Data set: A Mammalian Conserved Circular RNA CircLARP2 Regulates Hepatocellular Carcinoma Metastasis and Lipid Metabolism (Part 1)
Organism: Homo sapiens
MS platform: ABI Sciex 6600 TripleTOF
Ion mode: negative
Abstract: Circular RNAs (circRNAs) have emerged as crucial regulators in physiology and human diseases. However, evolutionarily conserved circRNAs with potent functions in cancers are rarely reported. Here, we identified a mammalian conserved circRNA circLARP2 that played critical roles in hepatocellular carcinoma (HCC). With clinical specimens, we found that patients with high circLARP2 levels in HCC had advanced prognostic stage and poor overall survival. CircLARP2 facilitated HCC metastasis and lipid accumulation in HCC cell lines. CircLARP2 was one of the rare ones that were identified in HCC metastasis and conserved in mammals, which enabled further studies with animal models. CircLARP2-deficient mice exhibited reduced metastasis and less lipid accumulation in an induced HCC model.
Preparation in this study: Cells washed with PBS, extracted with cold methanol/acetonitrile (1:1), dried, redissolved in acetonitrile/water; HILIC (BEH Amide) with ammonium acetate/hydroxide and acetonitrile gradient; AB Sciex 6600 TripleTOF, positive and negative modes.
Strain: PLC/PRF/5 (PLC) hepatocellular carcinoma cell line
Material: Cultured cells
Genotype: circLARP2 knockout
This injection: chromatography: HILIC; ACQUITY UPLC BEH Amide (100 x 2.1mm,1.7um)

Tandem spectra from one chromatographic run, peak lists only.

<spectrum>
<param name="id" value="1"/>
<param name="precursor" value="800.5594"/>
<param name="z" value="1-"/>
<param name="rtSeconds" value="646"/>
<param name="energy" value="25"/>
<mzs>355.266 279.234 800.564 462.301 311.276 740.564 293.251 444.289 281.248 267.233 140.011 78.958 257.228 196.039</mzs>
<intensities>1.000 0.250 0.239 0.198 0.169 0.125 0.075 0.062 0.043 0.041 0.034 0.026 0.025 0.025</intensities>
</spectrum>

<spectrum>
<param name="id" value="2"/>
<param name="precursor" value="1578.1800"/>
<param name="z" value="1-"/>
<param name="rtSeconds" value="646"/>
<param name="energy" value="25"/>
<mzs>281.250 269.249 770.573 732.557 255.234 283.266 305.250 279.234 758.574 792.568 327.232 303.234 744.552 766.543 480.312 1528.419 253.217 890.711</mzs>
<intensities>1.000 0.702 0.617 0.510 0.412 0.160 0.143 0.143 0.112 0.096 0.079 0.077 0.065 0.059 0.059 0.052 0.048 0.047</intensities>
</spectrum>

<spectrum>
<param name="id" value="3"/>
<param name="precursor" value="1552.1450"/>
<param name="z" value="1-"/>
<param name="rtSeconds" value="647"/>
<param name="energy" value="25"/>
<mzs>305.249 281.249 766.542 303.235 255.233 744.561 269.249 732.555 283.265 478.297 1005.335 792.561 253.220 140.012 860.047 1047.957 78.958 1495.487</mzs>
<intensities>1.000 0.900 0.628 0.560 0.501 0.483 0.446 0.440 0.197 0.107 0.075 0.075 0.074 0.072 0.070 0.068 0.068 0.066</intensities>
</spectrum>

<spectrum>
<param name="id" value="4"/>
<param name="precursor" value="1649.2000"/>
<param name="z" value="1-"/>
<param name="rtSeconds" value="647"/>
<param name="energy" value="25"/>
<mzs>889.587 281.250 327.235 770.575 307.266 771.577 803.588 802.581 283.266 241.013 282.252 279.234 863.573 419.257 328.238 283.238 1257.440 154.080</mzs>
<intensities>1.000 0.873 0.489 0.429 0.402 0.378 0.350 0.319 0.269 0.242 0.182 0.164 0.162 0.162 0.130 0.096 0.094 0.082</intensities>
</spectrum>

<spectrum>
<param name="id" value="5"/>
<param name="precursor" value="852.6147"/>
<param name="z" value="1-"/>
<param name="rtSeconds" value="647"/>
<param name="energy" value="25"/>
<mzs>329.250 792.596 303.234 480.348 285.260 327.238 540.277 283.725 150.965</mzs>
<intensities>1.000 0.634 0.600 0.117 0.083 0.071 0.069 0.058 0.056</intensities>
</spectrum>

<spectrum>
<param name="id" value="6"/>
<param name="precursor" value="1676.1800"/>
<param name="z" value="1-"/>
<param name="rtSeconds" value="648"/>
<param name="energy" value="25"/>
<mzs>890.588 889.584 307.266 241.013 283.266 581.313 419.260 301.949 223.002 308.270 152.995 78.958 582.318 281.249 297.040 151.052 164.002 78.746</mzs>
<intensities>1.000 0.848 0.402 0.309 0.241 0.154 0.122 0.094 0.086 0.083 0.083 0.078 0.069 0.068 0.054 0.053 0.050 0.048</intensities>
</spectrum>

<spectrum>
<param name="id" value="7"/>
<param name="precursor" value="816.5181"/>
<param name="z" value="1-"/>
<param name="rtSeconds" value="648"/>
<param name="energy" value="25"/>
<mzs>329.250 309.281 281.250 327.234 756.573 748.532 267.234 306.254 305.249 283.240 307.256 436.283 285.260 152.995 301.218 279.234 729.540 78.958</mzs>
<intensities>1.000 0.568 0.549 0.542 0.525 0.435 0.376 0.353 0.350 0.227 0.203 0.186 0.173 0.173 0.148 0.146 0.142 0.108</intensities>
</spectrum>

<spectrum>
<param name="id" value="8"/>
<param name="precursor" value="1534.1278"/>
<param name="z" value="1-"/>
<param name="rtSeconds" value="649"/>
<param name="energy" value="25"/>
<mzs>329.250 748.533 281.250 285.260 436.285 255.234 716.527 301.218 774.556 305.252 303.235 418.272 355.267 293.762 140.011 148.761</mzs>
<intensities>1.000 0.667 0.226 0.220 0.177 0.124 0.123 0.086 0.073 0.047 0.042 0.040 0.037 0.036 0.034 0.030</intensities>
</spectrum>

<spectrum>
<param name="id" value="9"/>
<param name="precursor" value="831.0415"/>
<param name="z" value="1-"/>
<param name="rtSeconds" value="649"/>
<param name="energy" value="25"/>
<mzs>281.250 279.234 770.573 771.577 283.265 282.253 280.237 307.265 255.235 253.218 168.043 284.269 508.344 506.329 224.070</mzs>
<intensities>1.000 0.706 0.302 0.281 0.232 0.194 0.150 0.106 0.065 0.057 0.047 0.042 0.035 0.030 0.028</intensities>
</spectrum>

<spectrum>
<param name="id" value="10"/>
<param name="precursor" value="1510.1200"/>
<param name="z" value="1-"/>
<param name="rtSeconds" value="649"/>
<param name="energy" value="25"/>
<mzs>305.249 724.530 281.249 279.234 329.251 749.535 255.234 301.902 436.284 330.252 698.515 559.301 750.543 1174.526 716.523 789.168 497.903 286.260</mzs>
<intensities>1.000 0.468 0.282 0.273 0.235 0.144 0.134 0.115 0.112 0.095 0.076 0.066 0.063 0.061 0.061 0.060 0.058 0.056</intensities>
</spectrum>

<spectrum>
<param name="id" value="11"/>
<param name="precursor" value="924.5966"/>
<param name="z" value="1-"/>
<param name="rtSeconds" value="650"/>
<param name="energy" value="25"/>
<mzs>112.985 181.196 505.774 269.741 609.880 98.974 241.275</mzs>
<intensities>1.000 0.072 0.070 0.067 0.066 0.062 0.061</intensities>
</spectrum>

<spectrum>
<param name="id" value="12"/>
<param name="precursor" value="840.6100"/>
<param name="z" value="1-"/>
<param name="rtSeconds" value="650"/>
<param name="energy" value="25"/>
<mzs>331.266 305.250 780.594 466.333 492.350 332.270 306.253 753.540 448.322 152.995 281.249</mzs>
<intensities>1.000 0.715 0.620 0.092 0.064 0.054 0.043 0.036 0.033 0.028 0.023</intensities>
</spectrum>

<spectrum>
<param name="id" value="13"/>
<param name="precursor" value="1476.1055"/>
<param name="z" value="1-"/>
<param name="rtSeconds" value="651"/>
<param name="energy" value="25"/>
<mzs>281.249 255.234 716.526 452.281 253.218 140.011 283.266 282.254</mzs>
<intensities>1.000 0.445 0.445 0.048 0.036 0.028 0.027 0.023</intensities>
</spectrum>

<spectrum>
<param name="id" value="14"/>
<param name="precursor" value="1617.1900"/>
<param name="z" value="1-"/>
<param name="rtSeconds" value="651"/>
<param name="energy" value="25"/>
<mzs>281.250 279.234 770.576 771.577 282.252 255.234 283.265 307.267 280.237 796.588 797.599 744.566 745.560 689.591 329.595 256.238 1560.428 157.374</mzs>
<intensities>1.000 0.527 0.500 0.443 0.263 0.188 0.185 0.181 0.141 0.116 0.109 0.072 0.064 0.055 0.053 0.053 0.050 0.049</intensities>
</spectrum>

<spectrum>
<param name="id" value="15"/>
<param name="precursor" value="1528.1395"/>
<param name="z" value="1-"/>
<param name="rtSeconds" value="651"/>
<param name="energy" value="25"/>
<mzs>281.250 716.527 255.234 742.542 140.012 452.280 282.254</mzs>
<intensities>1.000 0.273 0.238 0.100 0.031 0.028 0.021</intensities>
</spectrum>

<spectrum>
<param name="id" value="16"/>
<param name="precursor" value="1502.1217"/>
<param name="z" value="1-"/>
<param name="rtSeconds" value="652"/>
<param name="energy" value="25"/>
<mzs>281.250 716.527 255.234 452.281 253.218 140.011 742.541</mzs>
<intensities>1.000 0.375 0.341 0.045 0.039 0.024 0.021</intensities>
</spectrum>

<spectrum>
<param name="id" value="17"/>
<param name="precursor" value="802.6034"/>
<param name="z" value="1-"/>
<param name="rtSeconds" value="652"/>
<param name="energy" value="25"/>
<mzs>267.234 327.234 742.578 281.250 253.219 283.239 492.349 279.234 293.250 419.259 701.515 356.269 78.958 152.995 355.264 255.233 307.266 357.272</mzs>
<intensities>1.000 0.949 0.855 0.814 0.359 0.331 0.328 0.275 0.248 0.144 0.134 0.121 0.116 0.110 0.093 0.087 0.077 0.074</intensities>
</spectrum>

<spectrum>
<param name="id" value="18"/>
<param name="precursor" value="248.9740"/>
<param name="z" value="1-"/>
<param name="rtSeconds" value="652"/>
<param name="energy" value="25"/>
<mzs>248.974 174.132</mzs>
<intensities>1.000 0.006</intensities>
</spectrum>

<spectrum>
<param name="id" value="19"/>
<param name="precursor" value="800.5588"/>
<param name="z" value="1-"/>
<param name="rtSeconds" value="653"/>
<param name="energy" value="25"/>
<mzs>355.266 293.250 281.250 800.562 462.299 279.234 740.564 311.276 255.235 444.291 267.235 78.958 716.523 257.229 464.322 663.825 733.487 755.781</mzs>
<intensities>1.000 0.318 0.232 0.219 0.208 0.180 0.174 0.135 0.067 0.059 0.055 0.039 0.029 0.029 0.028 0.027 0.027 0.026</intensities>
</spectrum>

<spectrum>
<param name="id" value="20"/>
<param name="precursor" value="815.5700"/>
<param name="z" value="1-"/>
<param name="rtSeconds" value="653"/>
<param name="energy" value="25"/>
<mzs>728.535 152.995 305.250 306.253 755.579 283.265 78.958 284.269 419.261 815.569 420.263 279.235 310.285 307.264 308.268 309.282 280.237 281.249</mzs>
<intensities>1.000 0.909 0.872 0.677 0.618 0.600 0.538 0.425 0.330 0.309 0.281 0.264 0.251 0.238 0.237 0.210 0.202 0.171</intensities>
</spectrum>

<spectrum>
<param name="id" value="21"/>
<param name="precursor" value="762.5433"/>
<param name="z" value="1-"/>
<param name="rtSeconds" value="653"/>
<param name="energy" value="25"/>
<mzs>255.234 329.250 702.547 343.266 253.218 762.548 281.249 303.234 716.529 450.303 464.317 446.307 241.218 285.261 436.279 327.235 283.265 476.316</mzs>
<intensities>1.000 0.436 0.416 0.412 0.314 0.252 0.228 0.191 0.071 0.062 0.059 0.056 0.041 0.040 0.037 0.036 0.032 0.032</intensities>
</spectrum>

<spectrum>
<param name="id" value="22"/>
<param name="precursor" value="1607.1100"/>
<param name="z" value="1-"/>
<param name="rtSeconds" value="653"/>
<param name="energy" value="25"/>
<mzs>889.587 307.265 281.249 241.013 283.265 1012.678 218.844 286.342 581.322 101.152 868.485 160.348 77.931 145.027 129.817</mzs>
<intensities>1.000 0.216 0.191 0.187 0.152 0.084 0.084 0.081 0.077 0.076 0.075 0.073 0.070 0.069 0.067</intensities>
</spectrum>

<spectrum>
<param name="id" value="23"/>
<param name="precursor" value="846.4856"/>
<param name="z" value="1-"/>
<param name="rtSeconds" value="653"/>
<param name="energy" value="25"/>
<mzs>846.483 281.250 536.234 298.002 411.208 303.234 255.234 562.247 279.991 335.299 385.198 112.985 223.055 234.213 276.223</mzs>
<intensities>1.000 0.491 0.385 0.225 0.176 0.155 0.144 0.137 0.109 0.076 0.075 0.053 0.051 0.049 0.049</intensities>
</spectrum>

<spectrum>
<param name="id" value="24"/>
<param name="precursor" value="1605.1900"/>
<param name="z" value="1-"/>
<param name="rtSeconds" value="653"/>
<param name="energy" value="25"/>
<mzs>281.249 269.250 282.254 759.584 279.235 758.577 770.579 771.587 255.235 215.029 918.782 480.099 246.723 107.756 95.485 164.260 114.363 193.833</mzs>
<intensities>1.000 0.333 0.325 0.278 0.239 0.233 0.233 0.218 0.104 0.102 0.099 0.095 0.087 0.085 0.083 0.081 0.081 0.079</intensities>
</spectrum>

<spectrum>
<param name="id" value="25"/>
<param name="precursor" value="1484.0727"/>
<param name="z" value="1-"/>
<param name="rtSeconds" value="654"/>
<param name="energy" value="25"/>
<mzs>281.250 303.234 766.543 283.265 716.528 255.234 253.219 480.311 305.250 259.244 140.011 282.253 196.038 78.958 452.279 301.956 724.539</mzs>
<intensities>1.000 0.934 0.418 0.409 0.391 0.292 0.100 0.072 0.065 0.062 0.059 0.058 0.044 0.042 0.026 0.025 0.022</intensities>
</spectrum>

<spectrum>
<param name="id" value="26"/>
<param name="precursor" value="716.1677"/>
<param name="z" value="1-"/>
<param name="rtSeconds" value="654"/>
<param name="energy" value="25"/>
<mzs>281.250 255.234 253.218 283.266 452.280 140.011</mzs>
<intensities>1.000 0.348 0.134 0.045 0.038 0.026</intensities>
</spectrum>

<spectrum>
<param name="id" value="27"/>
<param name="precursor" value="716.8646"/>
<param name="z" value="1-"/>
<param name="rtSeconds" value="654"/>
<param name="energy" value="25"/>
<mzs>281.250 255.234 253.218 282.253 452.280 283.265 140.011 256.237 196.038</mzs>
<intensities>1.000 0.358 0.139 0.101 0.047 0.042 0.030 0.026 0.022</intensities>
</spectrum>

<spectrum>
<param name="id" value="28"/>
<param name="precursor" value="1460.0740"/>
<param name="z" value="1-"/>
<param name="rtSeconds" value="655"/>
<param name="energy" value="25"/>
<mzs>281.250 742.542 716.528 255.234 253.218 478.297 140.011 283.265</mzs>
<intensities>1.000 0.181 0.176 0.130 0.071 0.026 0.021 0.020</intensities>
</spectrum>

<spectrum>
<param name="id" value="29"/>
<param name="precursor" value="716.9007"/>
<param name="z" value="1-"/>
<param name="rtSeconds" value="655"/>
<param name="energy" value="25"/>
<mzs>281.250 255.234 253.218 282.253 283.265 452.279 140.011 256.237 196.038</mzs>
<intensities>1.000 0.337 0.172 0.106 0.053 0.040 0.034 0.034 0.025</intensities>
</spectrum>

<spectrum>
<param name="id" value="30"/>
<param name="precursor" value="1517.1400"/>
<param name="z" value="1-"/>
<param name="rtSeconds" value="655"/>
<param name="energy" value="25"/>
<mzs>281.250 282.253 742.543 743.545 301.898 196.037 253.219 303.237 478.300 262.419 429.243 188.850</mzs>
<intensities>1.000 0.261 0.205 0.197 0.038 0.032 0.028 0.023 0.022 0.021 0.020 0.020</intensities>
</spectrum>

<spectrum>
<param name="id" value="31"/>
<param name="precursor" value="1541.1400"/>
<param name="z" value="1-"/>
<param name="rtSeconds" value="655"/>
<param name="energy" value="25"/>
<mzs>303.234 283.266 766.541 767.548 304.237 284.269 281.250 480.316 259.242 716.527 86.120 1172.070 146.668 274.144 92.686 186.970 119.533 123.366</mzs>
<intensities>1.000 0.442 0.341 0.339 0.300 0.123 0.117 0.083 0.070 0.054 0.047 0.046 0.044 0.042 0.041 0.038 0.037 0.034</intensities>
</spectrum>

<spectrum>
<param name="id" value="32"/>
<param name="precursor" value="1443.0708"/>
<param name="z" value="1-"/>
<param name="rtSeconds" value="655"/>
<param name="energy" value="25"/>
<mzs>305.250 281.249 255.234 306.253 717.534 725.544 253.219 724.523 282.252 716.524 815.523 545.027 1138.720 694.165 315.215 301.857 388.921 239.889</mzs>
<intensities>1.000 0.939 0.307 0.260 0.256 0.214 0.201 0.194 0.188 0.188 0.183 0.183 0.177 0.175 0.175 0.169 0.152 0.139</intensities>
</spectrum>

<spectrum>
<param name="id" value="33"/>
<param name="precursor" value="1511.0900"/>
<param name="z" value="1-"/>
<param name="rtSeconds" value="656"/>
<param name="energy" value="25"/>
<mzs>281.250 303.234 282.253 283.265 304.238 767.547 766.542 743.547 742.543 284.269 140.011 480.313 259.244 716.524 305.250 329.249 253.217 255.234</mzs>
<intensities>1.000 0.690 0.293 0.278 0.226 0.219 0.186 0.172 0.151 0.067 0.058 0.055 0.049 0.044 0.043 0.043 0.038 0.035</intensities>
</spectrum>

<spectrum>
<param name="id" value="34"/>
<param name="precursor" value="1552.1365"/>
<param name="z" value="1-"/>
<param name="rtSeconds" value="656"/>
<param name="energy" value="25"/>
<mzs>303.234 766.542 283.265 480.312 259.244 281.251 78.958 140.012 196.039</mzs>
<intensities>1.000 0.447 0.406 0.080 0.063 0.048 0.030 0.028 0.024</intensities>
</spectrum>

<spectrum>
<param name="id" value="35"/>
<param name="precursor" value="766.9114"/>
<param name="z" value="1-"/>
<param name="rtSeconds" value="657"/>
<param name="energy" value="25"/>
<mzs>303.234 283.265 304.238 259.244 480.311 140.011 284.269 196.038</mzs>
<intensities>1.000 0.451 0.135 0.077 0.069 0.055 0.048 0.030</intensities>
</spectrum>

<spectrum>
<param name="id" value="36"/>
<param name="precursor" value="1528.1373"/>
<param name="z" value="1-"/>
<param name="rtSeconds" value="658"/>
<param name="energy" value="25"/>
<mzs>281.250 742.544 303.235 253.218 716.524 283.268 478.296 140.012 304.237</mzs>
<intensities>1.000 0.258 0.056 0.043 0.036 0.034 0.030 0.023 0.022</intensities>
</spectrum>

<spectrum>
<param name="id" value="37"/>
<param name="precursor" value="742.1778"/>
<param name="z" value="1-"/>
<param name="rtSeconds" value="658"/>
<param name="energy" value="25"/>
<mzs>281.250 478.296 140.012</mzs>
<intensities>1.000 0.030 0.020</intensities>
</spectrum>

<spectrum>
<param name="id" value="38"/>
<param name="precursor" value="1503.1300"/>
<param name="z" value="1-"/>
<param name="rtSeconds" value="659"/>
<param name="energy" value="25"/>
<mzs>281.250 282.253 716.525 253.218 255.233 717.529 742.540 743.545 283.266 256.237 254.223 78.958 476.134 384.449 230.540 303.232</mzs>
<intensities>1.000 0.255 0.166 0.156 0.154 0.133 0.132 0.113 0.046 0.030 0.027 0.025 0.023 0.022 0.022 0.020</intensities>
</spectrum>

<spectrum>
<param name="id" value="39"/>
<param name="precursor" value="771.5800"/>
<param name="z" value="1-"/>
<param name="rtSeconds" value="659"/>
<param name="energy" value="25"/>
<mzs>281.250 282.253 771.577 255.234 307.265 308.269 279.234 256.237 280.238 283.266 168.043 284.270 224.069 507.333 506.330</mzs>
<intensities>1.000 0.732 0.301 0.267 0.243 0.217 0.185 0.156 0.127 0.059 0.058 0.052 0.038 0.028 0.022</intensities>
</spectrum>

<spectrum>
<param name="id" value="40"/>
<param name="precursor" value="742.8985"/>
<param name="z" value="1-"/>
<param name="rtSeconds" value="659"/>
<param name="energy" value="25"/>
<mzs>281.250 282.253 478.296 140.011</mzs>
<intensities>1.000 0.086 0.036 0.023</intensities>
</spectrum>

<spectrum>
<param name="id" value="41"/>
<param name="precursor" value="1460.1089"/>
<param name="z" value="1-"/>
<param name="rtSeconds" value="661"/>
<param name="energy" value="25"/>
<mzs>281.250 742.543 253.218 716.527 478.296 255.234 140.011</mzs>
<intensities>1.000 0.272 0.072 0.061 0.036 0.033 0.023</intensities>
</spectrum>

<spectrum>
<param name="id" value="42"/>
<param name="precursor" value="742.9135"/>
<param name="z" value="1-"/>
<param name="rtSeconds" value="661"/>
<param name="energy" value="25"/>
<mzs>281.250 282.253 478.296 140.011</mzs>
<intensities>1.000 0.128 0.032 0.021</intensities>
</spectrum>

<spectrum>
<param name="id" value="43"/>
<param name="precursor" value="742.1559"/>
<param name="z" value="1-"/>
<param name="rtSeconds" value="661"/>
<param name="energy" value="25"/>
<mzs>281.250 478.296 140.011</mzs>
<intensities>1.000 0.038 0.025</intensities>
</spectrum>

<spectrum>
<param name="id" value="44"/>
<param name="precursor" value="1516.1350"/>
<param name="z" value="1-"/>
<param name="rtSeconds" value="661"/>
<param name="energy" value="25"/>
<mzs>281.250 742.542 478.298 140.012 282.254 303.235</mzs>
<intensities>1.000 0.319 0.044 0.026 0.023 0.022</intensities>
</spectrum>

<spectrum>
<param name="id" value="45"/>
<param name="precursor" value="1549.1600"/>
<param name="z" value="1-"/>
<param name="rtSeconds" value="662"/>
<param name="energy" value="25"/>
<mzs>281.249 255.234 702.549 770.571 256.235 282.252 771.575 303.235 703.548 702.303 321.743 137.292 244.554 280.804 116.852 123.977 91.037 127.285</mzs>
<intensities>1.000 0.855 0.369 0.297 0.235 0.224 0.215 0.201 0.174 0.156 0.150 0.142 0.138 0.130 0.119 0.119 0.118 0.115</intensities>
</spectrum>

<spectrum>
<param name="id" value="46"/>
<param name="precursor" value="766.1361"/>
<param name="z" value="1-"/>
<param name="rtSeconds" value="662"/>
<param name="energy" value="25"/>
<mzs>303.234 283.265 259.243 480.310 140.011 196.038</mzs>
<intensities>1.000 0.436 0.069 0.067 0.037 0.032</intensities>
</spectrum>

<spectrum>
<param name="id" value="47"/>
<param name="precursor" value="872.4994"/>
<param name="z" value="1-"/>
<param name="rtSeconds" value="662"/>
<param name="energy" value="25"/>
<mzs>872.500 281.250 562.248 411.209 112.985 298.003 355.264 229.067 445.172 108.850</mzs>
<intensities>1.000 0.528 0.402 0.212 0.188 0.183 0.070 0.065 0.064 0.059</intensities>
</spectrum>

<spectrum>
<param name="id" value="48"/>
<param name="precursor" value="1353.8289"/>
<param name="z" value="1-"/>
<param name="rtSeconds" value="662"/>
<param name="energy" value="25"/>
<mzs>610.047 113.024 856.322 1290.231 1098.374 145.940 157.865 1056.485 974.788 301.993</mzs>
<intensities>1.000 0.881 0.876 0.821 0.812 0.810 0.798 0.750 0.743 0.710</intensities>
</spectrum>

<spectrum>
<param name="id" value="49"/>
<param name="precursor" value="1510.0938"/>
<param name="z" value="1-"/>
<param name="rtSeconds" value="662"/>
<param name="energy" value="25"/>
<mzs>303.234 281.250 766.543 283.265 742.542 480.313 329.250 259.245 792.562 140.011 282.253 78.958 255.233 196.038 743.546 478.296 253.217 767.546</mzs>
<intensities>1.000 0.804 0.480 0.464 0.188 0.100 0.073 0.063 0.059 0.044 0.040 0.035 0.034 0.033 0.029 0.029 0.022 0.020</intensities>
</spectrum>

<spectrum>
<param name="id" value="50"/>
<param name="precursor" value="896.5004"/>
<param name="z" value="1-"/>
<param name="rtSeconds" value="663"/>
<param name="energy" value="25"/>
<mzs>896.499 564.266 433.191 298.000 584.241 303.234 866.592 871.155 468.026 83.916</mzs>
<intensities>1.000 0.373 0.351 0.330 0.328 0.303 0.276 0.266 0.240 0.220</intensities>
</spectrum>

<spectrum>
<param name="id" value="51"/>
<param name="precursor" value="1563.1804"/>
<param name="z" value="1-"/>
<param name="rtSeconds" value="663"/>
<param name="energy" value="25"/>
<mzs>281.250 282.253 255.233 728.563 729.573 295.264 758.572 759.576 742.543 303.234 283.264 329.252 743.549 331.263 269.247 256.239 217.165 304.238</mzs>
<intensities>1.000 0.273 0.268 0.131 0.130 0.127 0.127 0.117 0.093 0.092 0.081 0.075 0.072 0.066 0.053 0.050 0.046 0.042</intensities>
</spectrum>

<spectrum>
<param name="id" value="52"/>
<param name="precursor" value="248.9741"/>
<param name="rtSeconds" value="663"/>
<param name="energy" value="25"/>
<mzs>248.974 87.063</mzs>
<intensities>1.000 0.006</intensities>
</spectrum>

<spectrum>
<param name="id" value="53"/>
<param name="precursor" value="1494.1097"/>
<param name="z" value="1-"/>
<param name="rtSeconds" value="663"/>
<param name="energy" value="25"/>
<mzs>331.265 281.250 750.546 305.250 742.537 436.288 301.905 280.030 1050.949 1178.699 332.270 254.238 134.062</mzs>
<intensities>1.000 0.716 0.550 0.440 0.194 0.089 0.067 0.053 0.053 0.053 0.052 0.045 0.042</intensities>
</spectrum>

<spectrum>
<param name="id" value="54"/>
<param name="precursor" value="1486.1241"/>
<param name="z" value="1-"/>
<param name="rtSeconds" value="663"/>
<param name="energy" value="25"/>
<mzs>281.250 742.543 478.296</mzs>
<intensities>1.000 0.307 0.035</intensities>
</spectrum>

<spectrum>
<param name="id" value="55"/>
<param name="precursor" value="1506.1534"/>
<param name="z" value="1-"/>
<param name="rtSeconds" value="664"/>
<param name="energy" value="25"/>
<mzs>255.234 281.250 702.549 728.562 464.315 446.304 762.555 282.251 788.583 1162.449 1145.563 441.924 468.124 284.131 134.760 200.790 176.237</mzs>
<intensities>1.000 0.882 0.642 0.630 0.157 0.052 0.047 0.039 0.038 0.036 0.035 0.033 0.031 0.030 0.029 0.027 0.026</intensities>
</spectrum>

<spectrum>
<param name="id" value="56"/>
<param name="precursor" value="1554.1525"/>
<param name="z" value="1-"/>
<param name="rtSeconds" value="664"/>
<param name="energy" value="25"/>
<mzs>281.250 742.542 140.012 1455.404 360.653 406.520</mzs>
<intensities>1.000 0.350 0.023 0.022 0.022 0.021</intensities>
</spectrum>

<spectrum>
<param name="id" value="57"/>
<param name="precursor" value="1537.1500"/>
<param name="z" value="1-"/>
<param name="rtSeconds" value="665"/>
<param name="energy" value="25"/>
<mzs>281.250 255.234 303.233 282.252 329.250 283.264 702.549 793.566 792.564 703.557 759.590 742.551 304.239 330.254 256.238 743.549 758.572 306.533</mzs>
<intensities>1.000 0.520 0.373 0.294 0.265 0.259 0.158 0.153 0.148 0.143 0.135 0.132 0.117 0.108 0.104 0.102 0.091 0.083</intensities>
</spectrum>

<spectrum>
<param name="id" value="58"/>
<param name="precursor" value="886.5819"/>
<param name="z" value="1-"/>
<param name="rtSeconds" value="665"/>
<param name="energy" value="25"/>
<mzs>112.985 771.413 167.990 506.858 318.968</mzs>
<intensities>1.000 0.055 0.053 0.046 0.045</intensities>
</spectrum>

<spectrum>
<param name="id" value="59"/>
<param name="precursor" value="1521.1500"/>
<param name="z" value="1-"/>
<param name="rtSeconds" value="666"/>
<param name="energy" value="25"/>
<mzs>331.264 281.251 332.270 776.561 775.548 327.233 328.238 737.707 157.985 176.486 199.686 250.924</mzs>
<intensities>1.000 0.514 0.435 0.343 0.340 0.289 0.204 0.197 0.157 0.150 0.142 0.141</intensities>
</spectrum>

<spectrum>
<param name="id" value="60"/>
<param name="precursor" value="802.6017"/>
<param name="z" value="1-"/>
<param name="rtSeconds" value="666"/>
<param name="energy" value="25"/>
<mzs>293.250 742.576 283.267 715.534 279.233 281.249 297.280 152.996 253.219 78.958 419.259 466.333 433.273 295.266 327.235 255.234 267.234 301.902</mzs>
<intensities>1.000 0.451 0.214 0.210 0.205 0.175 0.151 0.139 0.107 0.095 0.094 0.091 0.091 0.057 0.056 0.046 0.044 0.039</intensities>
</spectrum>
